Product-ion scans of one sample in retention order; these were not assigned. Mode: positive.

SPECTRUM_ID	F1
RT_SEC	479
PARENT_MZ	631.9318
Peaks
81.037 <22%>
81.076 <17%>
99.085 <24%>
103.044 <57%>
117.096 <100%>
131.075 <18%>
157.125 <33%>
175.136 <69%>
186.127 <19%>
233.176 <33%>
255.162 <20%>
313.202 <21%>
317.159 <24%>
331.213 <17%>
375.203 <52%>
389.252 <19%>
433.242 <46%>
447.294 <15%>
491.282 <37%>
549.322 <46%>
598.403 <18%>
605.409 <65%>
605.910 <32%>
606.406 <18%>
607.366 <37%>
628.425 <25%>
629.432 <18%>
630.385 <14%>

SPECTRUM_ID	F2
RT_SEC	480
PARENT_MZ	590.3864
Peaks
87.049 <2%>
89.064 <1%>
117.097 <4%>
131.074 <6%>
157.107 <1%>
175.136 <3%>
181.086 <1%>
230.117 <2%>
233.176 <1%>
259.140 <1%>
371.245 <2%>
389.258 <2%>
411.362 <3%>
447.295 <3%>
448.303 <2%>
505.333 <4%>
554.373 <38%>
554.877 <25%>
555.380 <6%>
555.877 <4%>
563.390 <2%>
578.377 <1%>
587.380 <1%>
590.384 <100%>

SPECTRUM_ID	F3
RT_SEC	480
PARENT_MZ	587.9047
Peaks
87.048 <5%>
103.081 <5%>
117.097 <10%>
131.075 <22%>
133.090 <4%>
175.135 <10%>
186.130 <4%>
255.159 <4%>
371.249 <4%>
389.260 <7%>
390.261 <4%>
403.232 <6%>
411.365 <5%>
447.289 <7%>
461.279 <4%>
487.327 <4%>
554.374 <100%>
554.876 <62%>
555.378 <26%>
555.882 <4%>
563.379 <4%>
584.374 <10%>
584.880 <4%>
585.389 <7%>
586.389 <4%>

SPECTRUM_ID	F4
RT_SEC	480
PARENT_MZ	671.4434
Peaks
89.066 <2%>
99.086 <2%>
103.044 <2%>
117.096 <10%>
131.074 <10%>
133.088 <2%>
175.136 <5%>
186.127 <4%>
189.115 <2%>
233.179 <5%>
255.166 <2%>
313.201 <3%>
333.188 <2%>
367.191 <2%>
389.255 <2%>
449.269 <2%>
521.295 <2%>
565.353 <2%>
579.330 <2%>
634.415 <9%>
634.909 <6%>
635.418 <3%>
667.917 <6%>
668.414 <4%>
668.926 <2%>
669.420 <5%>
669.928 <2%>
671.447 <100%>

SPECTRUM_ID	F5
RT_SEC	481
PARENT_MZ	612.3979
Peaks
87.048 <1%>
89.067 <1%>
99.085 <1%>
108.090 <1%>
115.081 <1%>
117.059 <2%>
117.096 <4%>
131.077 <3%>
157.127 <1%>
175.138 <4%>
233.179 <1%>
255.158 <1%>
313.201 <1%>
389.221 <3%>
389.257 <1%>
447.260 <2%>
477.311 <1%>
487.327 <2%>
505.300 <2%>
563.333 <1%>
576.382 <2%>
576.894 <1%>
583.399 <5%>
583.892 <3%>
584.392 <2%>
603.404 <1%>
609.427 <1%>
612.398 <100%>

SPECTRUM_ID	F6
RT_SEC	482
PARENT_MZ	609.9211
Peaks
81.037 <28%>
87.052 <31%>
99.083 <28%>
115.080 <25%>
117.058 <40%>
117.097 <100%>
157.115 <37%>
175.137 <53%>
186.129 <43%>
233.177 <34%>
313.206 <33%>
331.178 <32%>
372.250 <22%>
389.225 <31%>
447.270 <35%>
505.301 <61%>
506.305 <22%>
574.381 <22%>
576.885 <25%>
583.390 <83%>
583.894 <74%>
584.397 <22%>
592.065 <27%>
606.719 <30%>
606.913 <36%>
607.057 <59%>
607.385 <50%>
608.372 <30%>

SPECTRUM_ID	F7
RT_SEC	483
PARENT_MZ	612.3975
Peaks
87.048 <1%>
89.063 <1%>
99.086 <1%>
115.079 <1%>
117.059 <2%>
117.096 <3%>
157.127 <1%>
175.138 <2%>
233.180 <1%>
331.175 <1%>
331.212 <1%>
371.245 <1%>
389.219 <1%>
389.254 <2%>
447.261 <2%>
505.300 <1%>
545.369 <1%>
563.344 <2%>
564.344 <1%>
583.399 <4%>
583.893 <3%>
584.403 <2%>
584.887 <1%>
593.388 <1%>
598.368 <1%>
603.413 <1%>
610.358 <1%>
612.397 <100%>

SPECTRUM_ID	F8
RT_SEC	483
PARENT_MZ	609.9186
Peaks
87.049 <17%>
99.086 <23%>
115.082 <24%>
117.097 <57%>
131.075 <20%>
137.113 <16%>
157.108 <25%>
157.125 <23%>
175.137 <100%>
186.127 <21%>
233.180 <54%>
331.206 <23%>
389.216 <34%>
389.255 <47%>
447.257 <18%>
447.291 <30%>
448.292 <19%>
505.294 <43%>
563.343 <30%>
576.890 <17%>
583.394 <69%>
583.899 <61%>
584.396 <29%>
606.402 <27%>
606.733 <16%>
606.901 <29%>
607.060 <39%>
607.421 <17%>

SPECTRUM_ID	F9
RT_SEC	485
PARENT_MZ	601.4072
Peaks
99.085 <6%>
115.081 <7%>
117.059 <18%>
117.095 <19%>
133.090 <6%>
157.110 <5%>
157.126 <8%>
175.099 <7%>
175.137 <15%>
233.178 <9%>
313.162 <6%>
313.198 <6%>
319.200 <24%>
325.213 <11%>
337.207 <100%>
338.210 <22%>
355.217 <10%>
371.232 <5%>
389.215 <17%>
447.256 <26%>
505.300 <17%>
506.308 <7%>
561.320 <5%>
561.865 <10%>
563.337 <19%>
597.872 <7%>
598.376 <9%>
599.399 <9%>

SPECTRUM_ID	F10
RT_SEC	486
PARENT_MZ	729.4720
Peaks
87.050 <1%>
99.085 <2%>
103.044 <1%>
115.080 <1%>
117.096 <8%>
133.088 <1%>
147.069 <1%>
157.110 <1%>
157.125 <2%>
158.080 <3%>
175.136 <7%>
177.118 <1%>
186.129 <4%>
233.178 <3%>
333.157 <1%>
389.255 <2%>
391.196 <2%>
429.281 <1%>
447.295 <2%>
449.241 <2%>
507.276 <1%>
565.318 <2%>
623.368 <2%>
681.402 <3%>
700.474 <1%>
700.976 <2%>
727.488 <1%>
729.471 <100%>

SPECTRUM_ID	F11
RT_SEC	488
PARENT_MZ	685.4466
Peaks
99.085 <1%>
103.045 <2%>
117.096 <5%>
131.077 <1%>
157.126 <1%>
172.096 <1%>
175.137 <4%>
176.140 <1%>
186.128 <1%>
233.179 <2%>
255.162 <1%>
313.204 <1%>
331.212 <1%>
361.184 <2%>
371.237 <1%>
389.252 <2%>
419.229 <2%>
429.287 <1%>
447.294 <1%>
477.267 <1%>
535.310 <1%>
593.351 <1%>
649.429 <1%>
651.395 <2%>
652.400 <1%>
656.445 <1%>
683.495 <1%>
685.445 <100%>

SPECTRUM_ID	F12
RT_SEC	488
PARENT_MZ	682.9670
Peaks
87.049 <13%>
99.084 <16%>
103.045 <35%>
108.091 <18%>
117.095 <100%>
131.075 <15%>
157.108 <13%>
157.128 <27%>
175.137 <63%>
186.128 <13%>
205.113 <14%>
233.178 <24%>
303.145 <13%>
313.203 <28%>
331.213 <15%>
361.188 <14%>
371.242 <13%>
389.257 <23%>
419.228 <28%>
447.296 <15%>
477.268 <24%>
535.311 <25%>
593.352 <19%>
651.391 <25%>
656.443 <25%>
656.949 <13%>
679.458 <25%>
680.457 <14%>

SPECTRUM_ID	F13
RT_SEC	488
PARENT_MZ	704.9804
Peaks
99.086 <29%>
103.045 <36%>
115.081 <27%>
117.095 <100%>
157.107 <39%>
157.128 <37%>
163.101 <18%>
175.137 <83%>
186.130 <21%>
215.154 <17%>
233.179 <59%>
249.135 <18%>
313.201 <24%>
331.213 <27%>
347.169 <25%>
389.255 <31%>
405.211 <36%>
447.298 <33%>
463.249 <27%>
464.258 <19%>
505.334 <16%>
521.298 <33%>
579.338 <31%>
637.374 <40%>
678.458 <22%>
695.426 <26%>
701.473 <77%>
701.972 <51%>

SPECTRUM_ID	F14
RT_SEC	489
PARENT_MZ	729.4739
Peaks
87.051 <2%>
99.086 <2%>
103.044 <1%>
117.095 <11%>
131.076 <2%>
133.089 <2%>
157.110 <3%>
157.126 <3%>
158.079 <3%>
175.138 <7%>
186.129 <3%>
233.177 <4%>
235.122 <1%>
255.156 <2%>
313.201 <2%>
333.154 <2%>
389.255 <3%>
391.195 <2%>
447.299 <3%>
449.235 <2%>
505.330 <2%>
507.280 <3%>
563.379 <1%>
565.318 <1%>
623.358 <2%>
681.404 <3%>
700.464 <3%>
729.472 <100%>

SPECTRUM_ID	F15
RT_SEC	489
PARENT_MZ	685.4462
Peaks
87.049 <1%>
99.085 <1%>
103.043 <1%>
117.096 <5%>
147.071 <1%>
157.109 <2%>
175.137 <4%>
186.128 <2%>
205.114 <1%>
233.179 <2%>
255.162 <1%>
303.145 <1%>
313.202 <1%>
361.186 <2%>
371.242 <1%>
389.256 <3%>
419.227 <2%>
420.230 <1%>
447.292 <1%>
477.268 <2%>
505.335 <1%>
535.315 <2%>
593.351 <2%>
651.390 <1%>
652.406 <1%>
656.440 <1%>
656.943 <1%>
685.446 <100%>

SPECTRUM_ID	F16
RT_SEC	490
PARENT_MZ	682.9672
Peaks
99.085 <30%>
103.044 <30%>
108.092 <22%>
115.081 <30%>
117.096 <100%>
147.073 <18%>
157.108 <27%>
157.126 <25%>
175.137 <83%>
186.129 <38%>
205.112 <26%>
233.178 <41%>
255.159 <21%>
313.202 <24%>
361.186 <35%>
389.252 <50%>
419.228 <34%>
447.292 <30%>
477.270 <40%>
535.313 <31%>
593.352 <40%>
651.394 <48%>
652.403 <23%>
656.441 <21%>
656.947 <24%>
679.461 <49%>
679.960 <20%>
680.454 <20%>

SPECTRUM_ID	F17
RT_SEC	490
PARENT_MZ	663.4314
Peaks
99.087 <1%>
103.044 <2%>
108.092 <1%>
115.080 <1%>
117.096 <5%>
157.127 <2%>
175.139 <3%>
179.102 <1%>
186.127 <1%>
233.178 <2%>
255.159 <1%>
291.219 <1%>
313.203 <1%>
331.211 <2%>
375.201 <1%>
389.252 <1%>
433.243 <2%>
447.288 <1%>
491.284 <2%>
545.361 <1%>
549.324 <2%>
550.324 <1%>
607.366 <2%>
608.377 <1%>
634.433 <2%>
634.930 <1%>
661.460 <1%>
663.432 <100%>

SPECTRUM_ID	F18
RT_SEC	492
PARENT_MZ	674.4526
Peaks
87.048 <29%>
99.085 <30%>
103.044 <42%>
115.080 <26%>
117.095 <96%>
133.092 <23%>
147.074 <23%>
157.126 <33%>
175.138 <75%>
205.111 <49%>
233.178 <26%>
313.200 <23%>
314.212 <20%>
361.186 <50%>
389.252 <24%>
419.232 <31%>
447.290 <25%>
477.270 <34%>
478.270 <23%>
535.313 <41%>
579.374 <26%>
593.358 <55%>
641.411 <21%>
651.397 <30%>
670.924 <72%>
671.419 <100%>
671.921 <42%>
672.416 <28%>

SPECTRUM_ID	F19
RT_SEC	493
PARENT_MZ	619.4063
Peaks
86.102 <3%>
87.049 <3%>
99.084 <4%>
117.096 <4%>
131.075 <9%>
137.111 <2%>
157.127 <2%>
175.137 <5%>
233.177 <2%>
313.201 <3%>
337.239 <6%>
345.196 <2%>
389.251 <4%>
401.349 <2%>
447.293 <5%>
505.337 <3%>
519.318 <2%>
540.002 <2%>
583.397 <37%>
583.896 <28%>
584.397 <13%>
602.045 <3%>
616.058 <6%>
616.391 <4%>
617.440 <7%>
619.406 <100%>

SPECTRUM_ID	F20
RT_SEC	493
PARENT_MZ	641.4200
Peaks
81.037 <1%>
99.086 <2%>
101.066 <1%>
108.091 <2%>
115.080 <1%>
117.096 <6%>
131.074 <2%>
157.125 <2%>
165.097 <1%>
175.139 <4%>
233.179 <3%>
331.172 <2%>
331.215 <2%>
371.243 <1%>
389.215 <2%>
447.262 <2%>
448.258 <1%>
505.309 <2%>
542.247 <1%>
563.345 <1%>
564.379 <1%>
581.717 <1%>
605.410 <2%>
612.419 <4%>
612.914 <3%>
613.416 <2%>
621.380 <2%>
641.420 <100%>

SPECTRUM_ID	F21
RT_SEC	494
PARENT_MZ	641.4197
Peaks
87.049 <2%>
99.085 <2%>
115.080 <1%>
117.059 <1%>
117.096 <7%>
157.127 <1%>
175.136 <2%>
186.129 <1%>
215.146 <1%>
233.181 <2%>
313.202 <1%>
331.213 <1%>
389.218 <2%>
389.254 <1%>
447.261 <3%>
448.261 <1%>
505.302 <3%>
505.343 <2%>
563.347 <2%>
581.383 <1%>
603.411 <1%>
605.409 <1%>
606.411 <1%>
612.419 <6%>
612.920 <3%>
613.412 <1%>
621.387 <2%>
641.419 <100%>

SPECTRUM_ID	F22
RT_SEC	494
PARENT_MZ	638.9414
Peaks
87.048 <20%>
99.086 <29%>
108.092 <22%>
115.081 <37%>
117.059 <51%>
117.097 <100%>
131.076 <38%>
157.126 <53%>
175.138 <96%>
186.130 <24%>
233.177 <45%>
313.200 <36%>
331.178 <25%>
331.209 <32%>
371.240 <30%>
389.254 <46%>
447.267 <32%>
448.283 <18%>
505.305 <31%>
563.350 <30%>
612.420 <83%>
612.921 <49%>
613.422 <32%>
621.403 <28%>
635.427 <38%>
635.744 <31%>
636.067 <34%>
637.401 <38%>

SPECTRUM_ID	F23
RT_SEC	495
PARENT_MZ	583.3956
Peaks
59.056 <3%>
87.049 <3%>
115.080 <5%>
117.097 <8%>
133.091 <5%>
157.108 <3%>
175.136 <6%>
313.206 <5%>
331.214 <5%>
371.250 <4%>
389.254 <7%>
390.262 <3%>
426.254 <3%>
429.292 <2%>
447.295 <8%>
448.304 <3%>
455.277 <3%>
481.262 <5%>
505.339 <8%>
513.321 <5%>
539.305 <3%>
563.375 <4%>
580.033 <3%>
581.357 <6%>
583.394 <100%>

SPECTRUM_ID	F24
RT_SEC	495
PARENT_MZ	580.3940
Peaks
87.050 <20%>
99.085 <32%>
115.078 <27%>
117.096 <56%>
131.074 <16%>
133.090 <21%>
175.137 <60%>
233.177 <61%>
313.204 <46%>
331.211 <40%>
371.236 <17%>
389.253 <59%>
390.256 <26%>
426.246 <18%>
447.296 <100%>
448.304 <24%>
481.266 <28%>
484.295 <25%>
505.337 <45%>
506.337 <16%>
513.314 <20%>
513.816 <20%>
525.286 <20%>
539.308 <24%>
542.333 <21%>
563.373 <31%>
577.362 <18%>
577.676 <16%>

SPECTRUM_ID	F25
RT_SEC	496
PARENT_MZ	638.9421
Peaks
99.085 <33%>
115.081 <43%>
117.060 <77%>
117.097 <78%>
157.106 <20%>
157.126 <31%>
175.104 <25%>
175.138 <70%>
186.131 <24%>
233.177 <38%>
313.204 <34%>
331.176 <23%>
331.210 <27%>
389.217 <88%>
389.252 <47%>
447.257 <46%>
447.300 <29%>
505.304 <54%>
506.307 <21%>
563.343 <48%>
604.409 <21%>
612.419 <100%>
612.919 <97%>
621.381 <41%>
622.388 <23%>
635.419 <45%>
635.734 <19%>
635.935 <29%>

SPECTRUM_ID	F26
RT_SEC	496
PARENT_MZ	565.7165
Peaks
115.079 <25%>
117.096 <100%>
133.091 <35%>
157.127 <36%>
166.091 <24%>
175.136 <30%>
177.117 <22%>
233.183 <26%>
313.205 <68%>
331.213 <56%>
371.243 <21%>
389.254 <95%>
437.236 <29%>
447.303 <75%>
462.292 <24%>
491.311 <29%>
495.282 <36%>
496.288 <26%>
505.332 <50%>
542.684 <33%>
553.328 <34%>
562.326 <25%>
563.381 <52%>

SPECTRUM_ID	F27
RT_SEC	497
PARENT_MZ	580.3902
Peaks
115.079 <42%>
117.097 <65%>
131.074 <30%>
133.091 <41%>
144.081 <25%>
166.096 <23%>
175.138 <68%>
177.116 <22%>
186.128 <26%>
233.179 <24%>
255.160 <34%>
313.200 <31%>
331.211 <57%>
389.256 <64%>
403.227 <22%>
426.261 <23%>
447.299 <100%>
487.337 <30%>
505.334 <36%>
513.822 <22%>
539.309 <26%>
563.383 <26%>
577.042 <41%>
577.361 <42%>
578.361 <39%>

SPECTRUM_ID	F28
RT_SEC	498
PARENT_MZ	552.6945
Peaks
115.078 <5%>
117.094 <7%>
133.091 <9%>
175.136 <5%>
233.180 <5%>
255.159 <6%>
331.213 <8%>
371.247 <6%>
389.255 <8%>
411.255 <8%>
447.296 <7%>
448.295 <4%>
485.366 <10%>
486.361 <5%>
498.311 <5%>
498.810 <5%>
505.334 <5%>
509.290 <5%>
527.329 <5%>
550.626 <7%>
550.680 <10%>
551.021 <9%>
552.691 <100%>

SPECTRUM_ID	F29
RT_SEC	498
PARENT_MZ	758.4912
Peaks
87.050 <2%>
99.085 <2%>
103.044 <2%>
115.080 <2%>
117.096 <9%>
157.108 <2%>
157.129 <2%>
175.137 <7%>
186.129 <3%>
215.154 <2%>
233.177 <3%>
235.123 <1%>
291.222 <1%>
313.202 <1%>
331.212 <2%>
333.155 <2%>
389.253 <3%>
391.195 <3%>
447.292 <3%>
449.243 <2%>
507.280 <2%>
563.383 <1%>
565.319 <4%>
623.361 <3%>
681.403 <4%>
739.443 <3%>
740.447 <2%>
758.491 <100%>

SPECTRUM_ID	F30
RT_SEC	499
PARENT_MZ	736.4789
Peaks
81.037 <1%>
87.051 <2%>
99.086 <2%>
103.045 <2%>
117.096 <5%>
157.108 <2%>
157.127 <2%>
163.100 <1%>
175.136 <5%>
186.128 <2%>
215.153 <1%>
233.178 <2%>
331.210 <2%>
347.171 <2%>
371.241 <1%>
389.253 <4%>
405.211 <3%>
447.294 <3%>
463.255 <3%>
487.321 <1%>
505.340 <2%>
521.297 <3%>
563.379 <1%>
579.334 <2%>
637.377 <3%>
695.419 <2%>
707.478 <1%>
736.480 <100%>

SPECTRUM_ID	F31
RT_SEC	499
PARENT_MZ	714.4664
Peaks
87.050 <1%>
99.084 <2%>
103.044 <2%>
108.092 <1%>
115.080 <2%>
117.097 <6%>
147.069 <1%>
157.108 <2%>
157.127 <2%>
175.138 <4%>
186.128 <1%>
233.179 <2%>
313.202 <1%>
331.212 <2%>
361.190 <1%>
371.243 <1%>
389.252 <3%>
419.226 <2%>
447.295 <2%>
477.269 <2%>
505.332 <2%>
535.308 <2%>
593.351 <3%>
651.392 <2%>
685.467 <1%>
709.434 <2%>
710.441 <1%>
714.466 <100%>

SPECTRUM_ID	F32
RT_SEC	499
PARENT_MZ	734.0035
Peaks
87.048 <20%>
99.085 <29%>
103.044 <44%>
115.081 <41%>
117.096 <100%>
157.108 <31%>
157.126 <26%>
163.101 <21%>
165.087 <24%>
175.136 <79%>
186.129 <42%>
233.178 <71%>
291.217 <20%>
331.213 <23%>
337.277 <26%>
347.172 <21%>
389.255 <37%>
405.214 <24%>
447.298 <34%>
463.253 <33%>
505.339 <32%>
521.296 <28%>
579.338 <29%>
637.373 <24%>
695.421 <37%>
707.983 <30%>
730.489 <55%>
730.997 <31%>

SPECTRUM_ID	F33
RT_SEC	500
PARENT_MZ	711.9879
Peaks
87.050 <17%>
103.044 <29%>
108.091 <25%>
115.080 <23%>
117.096 <100%>
147.072 <18%>
157.106 <18%>
157.126 <30%>
175.137 <92%>
186.128 <25%>
205.111 <23%>
233.178 <30%>
303.145 <16%>
313.205 <24%>
331.213 <16%>
361.187 <24%>
389.250 <30%>
419.227 <34%>
447.297 <40%>
477.268 <24%>
505.335 <17%>
535.310 <30%>
593.352 <26%>
651.397 <25%>
685.467 <26%>
708.466 <22%>
709.436 <39%>
710.443 <16%>

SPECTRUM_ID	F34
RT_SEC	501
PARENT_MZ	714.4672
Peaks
87.050 <1%>
99.087 <1%>
103.044 <2%>
115.082 <1%>
117.096 <6%>
118.098 <1%>
147.071 <2%>
157.108 <3%>
157.128 <2%>
175.137 <4%>
186.129 <2%>
233.180 <3%>
313.204 <1%>
331.210 <2%>
361.192 <2%>
389.253 <2%>
419.226 <3%>
447.296 <2%>
477.268 <2%>
487.321 <1%>
505.336 <2%>
535.311 <3%>
563.384 <1%>
593.350 <2%>
651.392 <2%>
685.464 <1%>
709.434 <2%>
714.467 <100%>

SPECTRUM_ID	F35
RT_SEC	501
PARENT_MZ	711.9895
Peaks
87.050 <19%>
99.085 <23%>
103.044 <29%>
108.090 <15%>
115.081 <16%>
117.096 <100%>
157.110 <29%>
157.126 <30%>
175.138 <74%>
186.127 <24%>
233.177 <27%>
313.200 <27%>
331.209 <19%>
361.185 <29%>
389.255 <26%>
390.254 <16%>
419.228 <27%>
447.297 <20%>
477.270 <28%>
478.277 <13%>
505.339 <21%>
535.307 <30%>
593.353 <28%>
651.396 <28%>
685.467 <20%>
708.472 <29%>
709.443 <29%>
710.441 <15%>

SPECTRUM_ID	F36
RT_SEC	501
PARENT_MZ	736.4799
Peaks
87.049 <2%>
99.087 <3%>
103.045 <2%>
115.078 <2%>
117.097 <9%>
131.077 <1%>
133.091 <1%>
157.109 <2%>
157.127 <1%>
175.138 <6%>
186.130 <2%>
233.178 <3%>
244.170 <1%>
313.202 <2%>
331.211 <1%>
347.171 <1%>
389.253 <3%>
405.210 <2%>
447.293 <4%>
463.253 <2%>
505.335 <2%>
521.292 <2%>
563.371 <1%>
579.338 <3%>
637.380 <2%>
695.424 <2%>
696.421 <2%>
736.480 <100%>

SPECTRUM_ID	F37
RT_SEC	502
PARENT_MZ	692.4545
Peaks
99.085 <2%>
103.044 <2%>
108.093 <1%>
115.080 <1%>
117.096 <6%>
157.109 <2%>
161.084 <1%>
175.137 <5%>
179.103 <1%>
186.131 <2%>
233.179 <3%>
313.206 <1%>
331.216 <1%>
371.242 <1%>
375.202 <2%>
389.251 <2%>
433.248 <2%>
447.293 <2%>
491.287 <2%>
505.336 <2%>
549.321 <2%>
607.373 <2%>
663.451 <1%>
663.952 <1%>
665.410 <2%>
666.409 <1%>
689.439 <1%>
692.454 <100%>

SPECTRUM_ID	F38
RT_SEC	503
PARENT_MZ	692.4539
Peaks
87.048 <1%>
103.044 <3%>
108.091 <1%>
115.079 <1%>
117.096 <5%>
157.107 <1%>
157.125 <1%>
175.137 <4%>
186.129 <2%>
233.178 <2%>
313.199 <1%>
317.161 <1%>
331.215 <1%>
375.203 <2%>
389.250 <2%>
433.241 <2%>
447.293 <2%>
491.282 <2%>
492.286 <1%>
505.337 <1%>
506.342 <1%>
549.327 <2%>
563.376 <1%>
607.366 <2%>
663.454 <1%>
665.409 <2%>
689.448 <1%>
692.453 <100%>

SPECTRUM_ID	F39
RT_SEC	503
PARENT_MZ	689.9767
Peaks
87.050 <17%>
99.086 <25%>
103.043 <45%>
115.081 <29%>
117.096 <100%>
157.109 <30%>
157.126 <24%>
161.085 <24%>
175.137 <96%>
186.128 <28%>
215.167 <16%>
233.178 <64%>
313.200 <21%>
375.202 <25%>
389.258 <41%>
433.246 <42%>
447.295 <30%>
491.279 <35%>
505.335 <20%>
549.331 <35%>
563.378 <16%>
607.367 <42%>
608.367 <16%>
663.455 <25%>
663.950 <17%>
665.413 <46%>
666.408 <16%>
686.447 <22%>

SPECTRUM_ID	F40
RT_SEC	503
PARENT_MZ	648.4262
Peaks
87.049 <3%>
117.095 <7%>
131.076 <15%>
133.093 <3%>
175.136 <5%>
233.183 <3%>
331.212 <4%>
389.249 <4%>
403.233 <3%>
447.292 <5%>
448.298 <3%>
461.278 <3%>
462.285 <3%>
505.338 <6%>
563.373 <4%>
612.415 <26%>
612.919 <25%>
613.422 <9%>
613.919 <3%>
621.424 <3%>
645.064 <5%>
645.419 <19%>
645.474 <5%>
645.750 <12%>
646.081 <9%>
646.433 <6%>
646.747 <3%>
648.426 <100%>

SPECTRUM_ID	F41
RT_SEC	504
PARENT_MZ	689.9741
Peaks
87.048 <25%>
99.086 <33%>
103.043 <50%>
117.096 <100%>
157.107 <26%>
157.124 <36%>
175.136 <57%>
177.118 <37%>
186.126 <23%>
233.177 <34%>
313.203 <25%>
371.242 <20%>
375.203 <26%>
389.251 <32%>
433.240 <38%>
447.293 <30%>
491.287 <46%>
505.337 <24%>
549.335 <35%>
550.331 <22%>
607.367 <41%>
608.368 <24%>
663.454 <34%>
663.955 <25%>
665.407 <40%>
666.416 <20%>
686.466 <74%>
686.969 <30%>

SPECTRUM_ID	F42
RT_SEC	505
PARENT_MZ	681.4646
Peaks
87.050 <21%>
89.066 <13%>
99.084 <18%>
103.043 <22%>
115.081 <23%>
117.096 <66%>
131.075 <13%>
133.090 <21%>
157.127 <28%>
161.084 <10%>
175.137 <30%>
176.139 <14%>
233.177 <25%>
313.200 <14%>
375.198 <12%>
389.256 <25%>
433.241 <16%>
491.284 <20%>
535.351 <12%>
549.326 <24%>
607.369 <17%>
608.367 <12%>
665.413 <20%>
677.941 <23%>
678.446 <31%>
678.947 <24%>
679.442 <90%>
679.776 <100%>

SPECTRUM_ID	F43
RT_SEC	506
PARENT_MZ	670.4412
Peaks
89.065 <1%>
99.083 <1%>
115.080 <1%>
117.060 <1%>
117.095 <5%>
133.092 <2%>
157.108 <2%>
175.101 <1%>
175.138 <5%>
233.179 <2%>
255.158 <1%>
313.201 <2%>
331.177 <1%>
331.212 <1%>
371.241 <1%>
389.218 <1%>
389.256 <3%>
390.222 <1%>
447.250 <2%>
447.295 <3%>
505.298 <3%>
563.345 <2%>
564.346 <1%>
621.383 <3%>
622.383 <1%>
641.440 <3%>
641.936 <3%>
670.439 <100%>

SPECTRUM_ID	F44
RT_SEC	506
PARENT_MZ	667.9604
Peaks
87.051 <18%>
99.085 <17%>
115.080 <22%>
117.060 <18%>
117.096 <64%>
157.112 <26%>
175.137 <50%>
186.127 <12%>
233.179 <35%>
291.218 <11%>
313.202 <12%>
331.181 <13%>
331.214 <16%>
389.217 <30%>
389.250 <22%>
447.262 <30%>
505.329 <25%>
563.339 <16%>
563.371 <14%>
621.385 <30%>
641.432 <45%>
641.942 <18%>
664.451 <23%>
664.763 <53%>
665.101 <100%>
665.430 <36%>
665.773 <40%>
666.447 <16%>

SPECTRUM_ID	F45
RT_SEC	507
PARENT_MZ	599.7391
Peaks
89.066 <34%>
99.085 <25%>
108.090 <31%>
115.080 <31%>
117.095 <76%>
133.092 <47%>
157.110 <47%>
175.136 <60%>
177.116 <31%>
233.180 <50%>
313.200 <53%>
331.217 <61%>
371.240 <61%>
389.251 <99%>
426.250 <25%>
429.284 <28%>
447.293 <78%>
448.296 <43%>
455.275 <23%>
487.330 <26%>
505.336 <100%>
539.299 <36%>
542.328 <22%>
563.375 <62%>
571.352 <25%>
596.715 <24%>
597.339 <46%>

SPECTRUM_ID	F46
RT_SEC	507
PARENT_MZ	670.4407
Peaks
99.085 <2%>
115.080 <1%>
117.060 <2%>
117.096 <5%>
157.106 <1%>
157.128 <1%>
175.137 <3%>
186.128 <2%>
233.179 <2%>
313.203 <1%>
331.175 <1%>
331.215 <1%>
371.242 <1%>
389.217 <3%>
389.251 <3%>
390.219 <1%>
390.257 <1%>
447.258 <3%>
447.295 <3%>
505.299 <3%>
506.305 <1%>
563.349 <2%>
621.385 <2%>
622.387 <1%>
641.436 <3%>
641.935 <2%>
642.436 <1%>
670.439 <100%>

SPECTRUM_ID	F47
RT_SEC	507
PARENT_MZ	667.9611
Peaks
87.049 <8%>
99.084 <10%>
115.079 <9%>
117.059 <20%>
117.096 <56%>
133.090 <9%>
157.107 <17%>
157.127 <14%>
175.103 <8%>
175.137 <24%>
186.128 <17%>
233.179 <17%>
313.204 <8%>
331.213 <10%>
389.218 <23%>
389.253 <27%>
447.284 <18%>
505.298 <20%>
563.337 <21%>
621.385 <23%>
641.444 <22%>
641.936 <22%>
664.446 <14%>
664.763 <72%>
665.100 <100%>
665.433 <50%>
665.769 <33%>
666.102 <12%>

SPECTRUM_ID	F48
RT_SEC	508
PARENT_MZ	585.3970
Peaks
87.050 <37%>
89.065 <39%>
99.087 <32%>
115.078 <34%>
117.094 <55%>
133.089 <63%>
144.081 <33%>
157.128 <30%>
175.137 <61%>
177.117 <30%>
255.161 <28%>
313.200 <33%>
331.207 <37%>
371.249 <34%>
389.253 <60%>
447.295 <87%>
448.295 <39%>
462.284 <55%>
491.303 <51%>
495.278 <48%>
505.336 <65%>
520.324 <35%>
549.351 <31%>
553.324 <79%>
563.377 <55%>
578.371 <33%>
583.393 <100%>
585.393 <52%>

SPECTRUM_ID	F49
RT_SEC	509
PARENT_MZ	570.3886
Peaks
81.038 <25%>
89.065 <37%>
99.084 <22%>
115.082 <30%>
117.097 <100%>
157.127 <22%>
175.137 <56%>
233.178 <34%>
313.203 <51%>
331.214 <55%>
371.240 <23%>
389.252 <89%>
393.213 <78%>
407.199 <23%>
411.251 <21%>
440.260 <32%>
445.279 <20%>
447.297 <87%>
448.293 <28%>
451.249 <23%>
469.290 <34%>
487.330 <30%>
505.344 <37%>
509.295 <45%>
527.328 <32%>
563.384 <24%>
567.343 <72%>
568.329 <22%>

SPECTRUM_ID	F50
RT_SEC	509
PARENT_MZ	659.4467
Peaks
87.051 <34%>
89.064 <21%>
99.085 <24%>
115.080 <45%>
117.058 <28%>
117.096 <100%>
133.089 <31%>
137.112 <18%>
144.082 <22%>
157.116 <17%>
175.103 <35%>
175.137 <61%>
177.118 <30%>
233.177 <24%>
255.158 <23%>
331.212 <19%>
389.217 <37%>
389.251 <24%>
447.260 <49%>
491.322 <18%>
505.300 <47%>
563.346 <41%>
621.378 <69%>
622.377 <20%>
655.915 <22%>
656.430 <26%>
657.437 <27%>
659.452 <17%>

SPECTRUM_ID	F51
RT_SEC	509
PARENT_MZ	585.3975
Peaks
87.049 <21%>
89.066 <24%>
117.097 <100%>
133.091 <19%>
144.075 <15%>
157.107 <17%>
175.137 <40%>
233.178 <22%>
313.203 <23%>
331.210 <38%>
389.261 <43%>
390.261 <25%>
429.289 <15%>
437.240 <46%>
447.290 <45%>
462.274 <25%>
487.323 <21%>
491.312 <22%>
495.281 <30%>
505.336 <24%>
520.316 <17%>
520.830 <17%>
549.351 <17%>
553.323 <26%>
563.373 <24%>
582.042 <15%>
582.379 <24%>
583.388 <24%>

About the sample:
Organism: Mus musculus
Mass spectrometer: impact
Run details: infection phase: post; extract: 50% methanol; material: feces; time: day 17 post-infection; treatment: uninfected control; latitude and longitude as deposited: 32.84 N, 117.26 W; method: LC-MS C18 positive ESI, maXis Impact; health: healthy
